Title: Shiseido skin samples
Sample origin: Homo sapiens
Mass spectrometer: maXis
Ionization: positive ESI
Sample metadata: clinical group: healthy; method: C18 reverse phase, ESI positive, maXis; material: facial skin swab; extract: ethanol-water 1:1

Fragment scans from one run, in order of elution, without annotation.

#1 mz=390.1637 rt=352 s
{"peaks": [[107.0841,28],[163.1114,27],[174.0272,31],[203.9122,34],[211.1366,31],[213.0844,30],[241.1519,43],[259.1506,23],[265.8932,26],[274.9074,32],[287.1893,26],[287.3585,30],[297.1846,29],[300.9054,37],[305.2216,38],[306.9057,26],[310.1356,39],[310.9104,65],[315.8414,26],[316.8551,47],[323.2089,30],[326.2653,28],[332.8622,27],[335.8336,27],[337.8906,47],[344.3576,25],[352.8716,95],[366.2034,38],[367.1540,67],[372.8758,25],[380.2126,32],[385.1561,100],[385.2114,34],[386.1608,28],[386.8892,24],[388.2408,32]]}

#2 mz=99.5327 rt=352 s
{"peaks": [[79.0199,64],[88.0244,100],[90.0174,23],[97.0292,25]]}

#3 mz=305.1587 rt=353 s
{"peaks": [[91.0551,7],[122.0440,7],[191.1902,5],[217.0715,4],[247.2211,6],[267.0815,3],[267.9138,6],[273.8928,5],[281.9115,8],[282.9398,4],[283.9175,7],[286.9314,3],[303.1743,3],[305.1576,100]]}

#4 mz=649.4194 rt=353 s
{"peaks": [[89.0600,2],[129.0975,3],[133.0806,2],[173.1286,2],[193.1438,2],[210.1102,3],[218.1159,2],[242.9937,2],[280.1574,3],[340.2200,2],[341.2264,3],[341.8922,2],[344.8237,2],[351.1308,2],[359.8673,2],[360.2203,2],[398.2926,2],[421.8523,3],[435.2064,2],[448.8171,2],[449.2352,3],[449.3217,2],[459.5331,2],[469.4786,3],[475.0857,2],[475.8116,3],[494.8233,3],[516.8038,2],[519.7844,2],[534.8149,2],[537.3024,3],[543.8306,2],[593.6486,2],[596.2499,2],[647.4194,3],[649.4158,100]]}

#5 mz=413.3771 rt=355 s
{"peaks": [[174.0715,6],[175.8453,2],[226.1125,7],[231.0045,4],[266.8726,7],[269.1194,4],[293.1993,2],[293.8561,4],[301.8210,5],[310.3095,100],[311.2296,3],[311.3125,22],[312.2860,4],[312.8272,2],[314.8553,3],[316.8375,3],[324.3321,3],[346.1282,2],[348.8554,5],[357.1822,4],[366.3319,2],[368.8716,4],[383.8743,6],[386.9145,3],[388.8720,2],[390.8021,4],[391.2494,5],[392.9502,5],[395.1771,5],[395.2864,3],[396.8813,3],[405.2060,4],[408.2393,4],[411.2859,4],[413.3735,28]]}

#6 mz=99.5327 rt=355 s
{"peaks": [[79.0181,56],[88.0238,96],[90.0393,34],[97.0291,100]]}

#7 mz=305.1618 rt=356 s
{"peaks": [[212.8661,72],[213.8831,46],[216.9944,75],[222.1833,45],[224.8943,57],[231.0479,15],[231.8958,65],[232.1293,78],[243.8776,100],[250.9166,25],[253.8719,79],[261.1078,70],[276.1120,66]]}

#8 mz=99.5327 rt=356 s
{"peaks": [[79.0183,48],[79.0640,9],[80.9939,12],[87.0030,12],[88.0241,29],[90.9580,5],[96.1103,5],[97.0295,100]]}

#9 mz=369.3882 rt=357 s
{"peaks": [[95.0484,3],[175.1118,3],[191.0890,3],[213.9547,6],[216.1230,4],[247.8993,4],[249.2202,4],[279.1546,3],[288.9019,5],[290.9037,2],[293.3561,3],[296.2935,100],[296.3358,3],[297.2963,23],[298.2597,2],[305.1804,4],[307.1894,3],[310.8812,4],[311.1908,2],[316.8756,4],[322.8437,4],[327.1506,2],[327.1859,3],[333.9338,2],[335.1861,3],[346.8954,3],[353.2002,5],[366.8681,5],[367.2566,2],[367.3633,3]]}

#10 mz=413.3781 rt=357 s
{"peaks": [[105.0742,7],[121.1040,6],[177.1178,7],[202.0181,5],[223.1371,5],[225.1536,6],[243.1649,5],[259.1526,5],[259.2057,6],[260.1591,6],[263.0945,5],[277.1869,5],[287.1940,22],[297.2381,7],[310.3095,100],[311.3163,29],[313.2051,8],[314.2075,5],[314.8385,5],[331.2144,21],[334.8680,5],[344.2925,7],[347.7386,5],[349.2281,14],[378.8539,6],[380.2283,6],[382.1152,6],[391.3632,7],[391.8530,5],[393.1644,23],[394.1766,7],[395.1787,11],[396.8604,10],[404.1977,9],[411.1729,60],[413.3747,26]]}

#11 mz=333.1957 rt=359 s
{"peaks": [[109.0982,11],[147.0643,15],[179.1015,14],[189.0780,12],[192.8385,8],[219.0555,12],[220.0977,8],[223.9282,19],[227.1996,11],[229.0694,11],[233.1010,20],[234.1103,12],[242.1070,31],[247.1126,12],[249.0931,9],[263.0761,17],[266.9649,15],[286.9146,9],[289.0947,18],[291.1980,6],[294.9135,11],[295.1830,14],[299.8894,11],[307.1091,14],[308.1056,8],[313.0399,15],[313.9262,8],[316.6858,13],[318.1320,7],[322.0485,15],[330.0489,4],[331.2083,14],[331.3030,8],[333.1918,100]]}

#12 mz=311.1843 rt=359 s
{"peaks": [[97.1019,26],[154.0553,36],[195.9050,41],[220.0984,44],[226.8910,53],[227.1990,63],[228.2130,33],[236.8723,56],[238.9693,37],[258.8936,32],[263.0782,25],[264.9068,24],[265.3238,20],[273.2491,16],[274.8976,52],[280.9712,13],[284.1054,37],[292.2121,11],[292.8943,50],[293.9053,41],[301.9093,55],[307.1056,100]]}

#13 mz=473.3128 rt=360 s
{"peaks": [[137.1058,7],[159.1211,8],[171.1142,9],[184.0582,4],[194.0239,6],[196.0663,5],[221.1499,4],[227.0555,4],[259.1858,10],[266.0307,9],[270.1295,8],[299.1448,6],[307.8405,6],[311.0994,5],[313.8447,7],[320.2552,11],[321.1224,6],[331.8951,7],[347.0761,2],[361.8608,6],[377.1654,5],[379.8830,8],[392.8565,8],[399.1972,4],[400.3232,4],[407.0997,4],[409.7917,8],[410.2013,6],[411.1013,4],[412.2509,2],[412.7785,2],[425.1049,6],[443.7639,7],[456.3521,4],[470.7164,5],[473.3087,100]]}

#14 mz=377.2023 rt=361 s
{"peaks": [[147.1137,2],[167.0611,7],[173.0508,3],[205.0536,3],[205.1622,2],[211.0890,3],[211.9455,3],[227.2066,7],[255.0756,3],[263.1031,3],[270.8831,2],[283.0808,3],[289.0937,2],[290.1019,2],[297.2406,100],[298.2458,12],[300.3481,3],[309.8698,3],[315.1066,4],[326.9182,3],[330.8903,2],[333.1729,5],[339.2836,3],[351.0600,4],[351.1362,4],[369.8751,4],[370.2073,2],[375.2172,3]]}

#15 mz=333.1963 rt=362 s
{"peaks": [[145.0158,12],[150.0510,15],[154.0591,6],[167.0646,3],[168.0672,20],[208.0672,12],[212.9192,10],[225.0702,13],[227.2089,19],[228.2027,9],[233.1044,18],[234.0776,11],[237.0576,13],[242.1134,20],[263.0746,33],[289.0999,22],[289.1624,11],[292.9313,3],[293.0904,6],[303.8732,12],[307.1119,7],[331.1864,13],[331.2216,11],[333.1940,100]]}

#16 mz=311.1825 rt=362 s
{"peaks": [[105.0749,18],[165.1636,14],[166.9275,24],[184.2241,2],[189.0795,21],[198.0833,24],[201.0469,18],[205.0395,20],[208.0508,17],[211.0462,10],[220.0978,18],[225.0682,12],[227.1287,16],[227.1979,17],[264.1065,25],[275.8627,7],[277.0856,10],[277.1918,7],[286.8804,10],[289.1038,9],[295.2129,18],[308.1189,11],[309.1324,11],[311.1836,100]]}

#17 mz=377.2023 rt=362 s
{"peaks": [[131.0679,6],[165.0929,5],[190.0034,5],[193.0558,4],[207.0520,4],[208.0293,5],[227.1935,4],[228.2135,5],[235.0477,4],[235.0975,7],[235.1587,7],[236.0208,6],[242.0806,6],[245.0685,3],[257.1106,3],[257.2523,3],[277.1066,3],[282.8581,6],[292.1555,6],[293.0981,4],[293.8557,6],[297.2409,100],[298.2404,10],[310.9016,4],[321.1331,3],[323.2118,3],[324.3226,8],[329.3813,6],[334.9484,6],[336.1759,2],[342.3056,5],[349.8926,4],[350.8897,4],[351.2165,3],[356.9195,3],[358.8768,8]]}

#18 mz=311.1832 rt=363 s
{"peaks": [[142.0145,22],[160.0173,15],[167.0656,21],[213.0985,13],[219.0514,16],[227.2028,16],[253.1414,14],[254.8794,16],[268.8930,14],[274.9425,11],[277.2856,9],[289.1519,15],[295.0598,12],[307.0961,11],[311.1813,100]]}

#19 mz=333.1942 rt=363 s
{"peaks": [[102.0903,24],[167.0643,25],[187.0351,19],[189.0412,20],[211.9991,6],[212.2644,7],[227.2035,15],[231.9290,24],[232.9294,7],[237.0657,29],[241.0955,25],[254.8858,24],[265.1826,25],[271.1950,4],[294.9890,23],[295.2090,25],[296.9156,10],[298.8767,20],[302.0526,18],[305.1909,3],[308.9090,21],[309.9124,17],[310.2435,23],[311.1879,25],[313.2159,15],[315.1740,16],[330.9279,17],[331.2428,19],[333.1974,100]]}

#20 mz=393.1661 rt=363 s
{"peaks": [[133.1042,22],[151.0706,52],[175.0407,43],[187.0086,59],[193.0914,38],[202.1427,45],[203.0821,49],[207.0541,47],[225.1550,24],[237.1068,41],[249.1329,33],[259.1612,45],[261.1711,75],[263.0820,48],[265.0916,34],[269.1812,48],[270.1701,29],[271.1570,37],[280.1920,29],[287.1848,40],[288.1909,35],[305.1956,26],[313.2079,100],[318.8181,42],[323.2153,53],[324.2234,25],[331.2097,65],[331.9217,42],[332.2256,49],[346.1661,44],[355.0480,47],[373.1891,28],[373.8137,48],[377.1944,34],[391.1952,38],[391.2820,34]]}

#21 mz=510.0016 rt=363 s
{"peaks": [[129.0516,34],[132.9932,45],[165.1269,36],[217.1629,33],[225.1594,33],[229.0714,22],[265.0920,36],[281.2594,23],[295.2410,26],[312.2882,24],[313.2884,24],[321.0991,40],[339.2326,37],[346.8916,23],[361.9373,33],[368.8892,30],[390.7253,44],[396.1613,29],[396.2709,25],[413.0930,36],[446.8405,27],[448.8454,28],[454.9125,26],[454.9982,22],[462.2834,21],[462.8083,37],[463.3279,28],[465.3271,26],[470.9471,42],[472.2419,30],[473.1146,25],[492.8397,29],[498.4948,100],[505.7918,53],[507.4917,84],[507.9954,49]]}

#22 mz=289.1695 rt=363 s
{"peaks": [[95.0537,26],[109.1044,34],[154.0608,36],[162.0065,25],[183.0666,33],[194.2441,8],[197.1922,17],[214.0656,35],[217.0387,37],[228.9339,29],[245.1063,35],[248.9327,43],[251.0933,28],[255.2317,20],[255.9111,13],[258.1679,29],[271.1937,36],[284.9187,34],[287.1966,8],[289.1692,100]]}

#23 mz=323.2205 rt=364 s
{"peaks": [[121.0652,1],[163.0227,5],[171.1096,3],[233.0722,5],[241.0635,6],[260.9142,3],[261.0631,3],[265.1496,6],[277.0963,3],[278.0975,3],[280.1885,4],[288.2106,6],[297.1421,5],[309.7128,4],[313.1721,4],[321.2379,14],[323.2201,100]]}

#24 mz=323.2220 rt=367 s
{"peaks": [[163.1428,19],[181.0407,17],[233.0732,36],[234.9328,17],[235.8932,4],[260.0874,16],[277.1009,30],[277.9132,12],[283.8867,38],[298.1759,22],[298.2023,16],[302.1590,14],[316.2155,52],[320.8448,13],[321.2359,19],[323.2253,100]]}

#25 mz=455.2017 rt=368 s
{"peaks": [[202.9577,3],[225.1514,8],[226.1566,4],[241.1568,3],[243.1640,21],[259.1583,3],[261.1759,10],[262.1784,3],[264.9139,3],[277.1726,3],[278.1711,4],[279.1849,4],[287.1888,9],[305.1949,3],[313.1757,3],[313.2213,4],[316.2245,3],[329.1493,4],[329.8748,4],[331.2180,4],[349.2239,6],[355.2140,4],[356.2241,3],[357.2378,4],[360.8856,3],[363.8940,3],[367.8245,3],[373.2068,6],[374.2289,3],[375.2401,27],[433.0079,4],[437.1867,100],[437.4884,4],[438.1922,24],[439.1871,8],[455.1980,64]]}

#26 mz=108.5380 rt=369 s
{"peaks": [[87.0009,100],[88.0254,19],[91.0288,84],[97.0276,91]]}

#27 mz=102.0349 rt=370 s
{"peaks": [[84.9591,55],[88.0239,100],[97.0277,45]]}

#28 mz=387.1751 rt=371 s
{"peaks": [[136.9214,14],[154.9321,14],[159.1183,7],[172.9410,9],[190.9533,12],[239.2038,9],[271.1895,7],[286.8728,7],[289.2206,8],[293.1727,7],[299.9233,10],[310.3028,8],[314.8536,9],[322.1446,8],[323.8638,8],[326.9088,7],[332.8506,13],[333.1532,8],[341.2269,9],[351.1447,11],[351.2195,9],[351.3617,7],[352.8718,10],[353.1527,10],[360.8662,8],[361.8810,8],[366.2128,9],[368.1498,9],[369.1613,100],[369.3107,7],[369.8850,11],[370.1625,10],[370.2746,8],[385.0116,19],[385.2089,9],[387.1723,66]]}

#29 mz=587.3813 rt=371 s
{"peaks": [[87.0444,3],[89.0577,4],[113.0498,3],[217.1615,3],[227.2037,5],[238.1317,3],[240.1496,2],[256.0032,2],[265.1101,3],[273.1654,3],[310.9058,3],[324.1911,3],[329.1717,3],[351.1834,3],[361.8715,4],[365.6953,4],[368.8673,2],[375.2050,6],[384.3528,3],[399.4682,3],[408.8701,3],[427.3800,3],[438.2265,2],[454.4657,5],[466.8422,3],[472.3106,4],[475.2159,3],[506.3206,4],[509.2828,4],[510.7680,3],[525.2546,2],[576.8754,3],[585.3497,22],[585.4049,4],[585.8380,5],[587.3783,100]]}

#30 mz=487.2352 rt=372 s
{"peaks": [[121.1045,2],[203.1509,1],[205.1414,2],[227.1920,2],[228.2107,2],[241.2492,2],[246.1349,2],[275.8903,2],[283.1665,2],[292.8825,1],[319.2403,3],[319.8697,2],[323.4003,2],[327.1166,1],[332.8603,2],[335.2022,2],[353.2206,2],[367.2826,5],[368.2822,3],[383.2729,2],[397.8560,2],[398.3504,2],[400.8044,2],[405.3878,2],[407.2828,4],[407.3264,3],[426.8405,2],[450.4976,3],[467.2455,2],[469.1005,2],[481.2176,2],[484.2060,2],[484.5832,2],[485.2063,7],[485.3038,3],[487.2315,100]]}
